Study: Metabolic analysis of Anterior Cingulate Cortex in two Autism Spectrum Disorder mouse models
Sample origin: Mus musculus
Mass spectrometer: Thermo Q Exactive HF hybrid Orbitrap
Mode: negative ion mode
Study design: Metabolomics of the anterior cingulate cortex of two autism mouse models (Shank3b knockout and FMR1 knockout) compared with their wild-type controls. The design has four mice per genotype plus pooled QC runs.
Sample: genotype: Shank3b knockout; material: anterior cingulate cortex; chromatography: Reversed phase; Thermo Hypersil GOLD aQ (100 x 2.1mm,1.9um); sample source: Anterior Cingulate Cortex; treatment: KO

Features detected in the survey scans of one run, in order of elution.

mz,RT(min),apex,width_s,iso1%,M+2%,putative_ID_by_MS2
295.229,13.63,5.5e6,4,18,2,
249.187,13.63,2.4e6,6,17,-,C16H25O2-
221.024,13.64,1.3e6,216,-,-,
265.149,13.65,5.6e7,4,12,4,
365.074,13.65,4.9e6,4,21,6,
199.171,13.66,7.8e7,4,12,1,
297.154,13.66,1.4e7,4,17,4,
243.197,13.66,2.4e6,4,14,-,C14H27O3-
397.079,13.66,1.5e6,4,24,-,
297.244,13.69,1.1e7,5,20,2,
271.229,13.74,2.3e6,4,16,-,C16H31O3-
356.281,13.76,2.6e6,6,22,-,
269.213,13.79,7.8e6,4,16,-,C16H29O3-
317.213,13.85,1.4e6,4,24,-,
319.229,13.86,2.0e6,6,21,-,C20H31O3-
225.187,13.88,5.2e6,8,16,-,
205.160,13.90,8.6e6,5,13,-,
271.229,13.90,4.9e6,4,17,-,C16H31O3-
309.175,13.91,3.6e7,4,15,-,
409.100,13.91,2.6e6,4,26,-,
249.187,13.91,2.1e6,5,20,-,
299.260,13.93,4.2e6,4,19,-,
243.197,13.93,1.3e6,5,-,-,
311.169,13.96,8.2e7,4,19,4,
115.921,13.96,2.0e7,5,-,-,
411.095,13.96,9.1e6,4,28,5,
297.244,14.00,1.3e7,4,19,2,C18H33O3-
213.187,14.00,1.2e7,5,12,-,
353.201,14.04,2.9e7,5,16,4,
269.213,14.04,1.4e7,5,17,-,C16H29O3-
453.127,14.04,1.9e6,5,26,-,
323.172,14.04,1.4e6,16,18,-,
275.202,14.05,1.5e6,6,22,-,
295.229,14.07,5.3e6,6,20,-,
397.227,14.10,2.0e7,5,20,3,
271.229,14.10,7.9e6,4,17,-,C16H31O3-
497.154,14.10,1.6e6,6,-,-,
441.254,14.13,1.1e7,5,21,4,
840.579,14.13,2.3e6,55,-,-,
251.202,14.14,2.5e6,5,16,-,
319.196,14.14,1.2e6,5,-,-,
485.280,14.16,5.8e6,5,25,-,
841.582,14.17,1.2e6,51,33,-,
385.308,14.19,5.2e6,6,22,3,
529.306,14.19,3.1e6,5,27,-,C24H49O10S-
573.333,14.21,1.9e6,5,28,-,
223.029,14.22,1.7e6,6,-,-,
299.202,14.22,1.4e6,5,20,-,
617.360,14.22,1.2e6,5,33,-,
325.185,14.24,1.2e8,5,20,4,C18H29O3S-
425.111,14.24,1.6e7,5,28,5,
295.229,14.24,1.1e7,5,20,-,
239.202,14.24,6.9e6,6,15,-,
293.180,14.25,3.6e7,4,15,4,C14H29O4S-
393.105,14.25,3.1e6,4,26,-,
297.244,14.28,7.3e6,6,21,-,
341.180,14.28,1.8e6,6,17,-,
434.238,14.28,1.5e6,5,38,-,
619.290,14.30,3.6e7,4,33,7,
271.228,14.30,1.7e7,4,16,-,
227.202,14.31,1.8e8,5,16,1,
568.269,14.31,1.0e8,5,32,7,
410.238,14.31,2.7e7,5,25,3,
555.274,14.31,1.1e7,5,32,6,
325.218,14.31,5.4e6,5,23,-,
685.210,14.31,4.3e6,5,50,17,
549.403,14.31,3.1e6,5,40,11,
510.163,14.31,2.9e6,5,40,-,
684.211,14.31,2.5e6,6,-,-,
590.252,14.31,2.1e6,6,32,-,
301.218,14.33,2.6e7,5,22,2,C20H29O2-
411.324,14.33,3.1e6,6,25,-,
219.176,14.34,1.2e7,7,16,1,
531.274,14.34,5.5e6,5,29,-,
544.269,14.34,2.9e6,5,26,-,
277.218,14.36,2.4e7,5,18,2,
343.141,14.39,2.0e6,31,23,-,
552.332,14.40,3.3e6,6,28,7,
265.218,14.40,1.5e6,5,-,-,
524.279,14.44,7.5e7,5,30,6,
459.192,14.44,3.6e6,12,28,12,
297.244,14.45,2.0e7,6,20,2,
399.170,14.45,7.9e6,12,23,9,
413.186,14.45,3.2e6,31,-,-,
500.279,14.47,3.3e7,5,29,5,
299.260,14.47,1.5e6,5,25,-,
253.218,14.48,3.8e8,5,18,1,
337.206,14.48,2.1e7,5,17,-,
626.348,14.48,1.3e7,5,34,7,
439.126,14.48,1.1e7,5,29,6,
575.418,14.48,7.9e6,5,42,11,
437.132,14.48,1.7e6,5,27,-,
335.221,14.48,1.5e6,5,15,-,
359.242,14.48,1.4e6,5,-,-,
342.266,14.48,1.3e6,4,-,-,
589.434,14.48,1.2e6,5,41,-,
339.201,14.50,1.2e8,5,20,4,
307.229,14.50,5.7e6,5,21,-,
301.218,14.50,1.7e6,4,-,-,
571.290,14.51,1.4e7,5,31,7,
362.238,14.51,2.6e6,4,18,-,
722.515,14.51,1.6e6,16,58,-,C41H74NO7P [M-H]-
602.348,14.53,1.7e7,5,31,7,
271.229,14.53,1.5e6,15,17,-,C16H31O3-
870.568,14.54,4.4e6,4,67,19,
894.568,14.54,1.3e6,4,57,-,
433.258,14.54,1.2e7,4,26,-,
432.262,14.54,5.9e6,4,-,-,
427.159,14.54,4.5e6,6,29,-,
409.237,14.54,4.1e6,4,34,-,
329.034,14.54,1.9e6,4,-,-,
329.305,14.54,1.9e6,5,-,-,
325.447,14.54,1.8e6,4,-,-,
503.196,14.54,1.7e6,4,-,-,
707.458,14.54,1.5e6,4,51,-,
692.444,14.54,1.2e6,4,-,-,
504.195,14.54,1.2e6,5,-,-,
327.233,14.56,2.2e9,5,24,3,C22H31O2-
649.434,14.56,5.5e7,5,49,15,C37H61O9-
655.475,14.56,2.2e7,3,45,11,
283.244,14.56,2.1e7,5,27,-,
663.450,14.56,6.5e6,5,47,17,
677.457,14.56,5.1e6,3,52,-,C44H62NaO4-
328.345,14.56,4.6e6,5,-,-,
483.274,14.56,4.6e6,4,21,-,
693.442,14.56,4.5e6,5,48,19,
325.181,14.56,1.8e6,5,-,-,
875.646,14.56,1.6e6,4,-,-,
772.531,14.56,1.5e6,22,-,-,C45H76NO7P [M-H]-
229.197,14.56,1.4e6,4,-,-,
773.534,14.56,1.2e6,20,-,-,
631.475,14.57,1.5e7,4,49,13,
381.232,14.57,1.3e7,4,17,-,
834.532,14.57,6.1e6,32,52,19,PS 40:6; C46H78NO10P [M-H]-
509.290,14.57,3.3e6,4,-,-,
846.568,14.57,2.4e6,4,52,-,
578.348,14.57,1.8e6,5,-,-,
741.428,14.57,1.2e6,3,-,-,
303.323,14.58,1.4e7,5,21,-,
653.458,14.58,5.0e6,3,35,-,
570.285,14.58,2.0e6,5,-,-,
241.218,14.59,2.8e7,5,15,-,
885.553,14.59,3.0e6,21,-,-,PI 38:4; C47H83O13P [M-H]-
480.194,14.59,2.1e6,6,-,-,
591.464,14.59,1.2e6,6,-,-,
304.838,14.61,4.2e6,3,25,-,
301.641,14.61,4.0e6,3,-,-,
302.293,14.61,3.8e6,7,-,-,
410.261,14.61,2.7e6,6,-,-,
717.427,14.61,1.8e6,5,64,-,
223.029,14.61,1.5e6,6,-,-,
481.193,14.61,1.3e6,5,-,-,
303.233,14.62,5.0e9,5,22,2,
485.284,14.62,2.1e7,5,37,8,
629.458,14.62,1.3e7,5,50,-,
639.450,14.62,1.2e7,6,50,19,
403.159,14.62,8.8e6,4,33,-,
259.243,14.62,6.8e6,5,19,-,
408.262,14.62,5.1e6,7,-,-,
305.078,14.62,2.8e6,7,-,-,
851.647,14.62,2.2e6,6,80,-,
683.458,14.62,2.2e6,6,54,-,
479.196,14.62,2.1e6,6,-,-,
724.416,14.62,1.8e6,6,66,-,
437.251,14.62,1.7e6,3,-,-,
822.567,14.62,1.4e6,5,-,-,
285.224,14.62,1.3e6,5,-,-,
723.470,14.62,1.2e6,7,61,-,
625.434,14.62,1.2e8,6,50,14,
607.475,14.62,5.0e7,4,45,12,
385.237,14.62,6.8e6,6,27,-,
305.084,14.62,5.2e6,3,-,-,
301.400,14.62,5.0e6,5,-,-,
969.636,14.62,3.2e6,3,25,-,
968.636,14.62,3.2e6,5,-,-,
967.635,14.62,2.0e6,5,-,-,
929.623,14.62,1.5e6,5,73,-,
436.254,14.62,1.4e6,3,-,-,
302.395,14.62,1.3e6,4,-,-,
156.359,14.62,1.3e6,6,-,-,
409.258,14.64,1.2e7,6,-,-,
669.442,14.64,5.9e6,6,49,16,
798.569,14.64,3.2e6,4,56,-,C44H81NO9P-
421.119,14.64,2.7e6,32,-,-,
886.555,14.64,1.7e6,19,-,-,
697.473,14.64,1.4e6,6,-,-,
523.219,14.64,1.3e6,6,-,-,
723.417,14.64,1.3e6,9,-,-,
425.259,14.65,6.9e6,6,23,-,
299.259,14.65,1.9e6,4,-,-,
668.444,14.65,1.4e6,6,-,-,
583.474,14.65,1.3e6,3,-,-,
279.233,14.66,6.0e8,4,20,2,
597.306,14.66,1.0e7,4,34,-,LPI 18:1; C27H51O12P [M-H]-
388.254,14.66,5.0e6,4,19,-,
605.457,14.66,1.5e6,3,-,-,
601.434,14.67,2.4e7,4,45,13,
469.285,14.67,4.2e6,5,22,-,
615.449,14.67,2.9e6,3,35,-,
361.237,14.67,2.0e6,3,-,-,
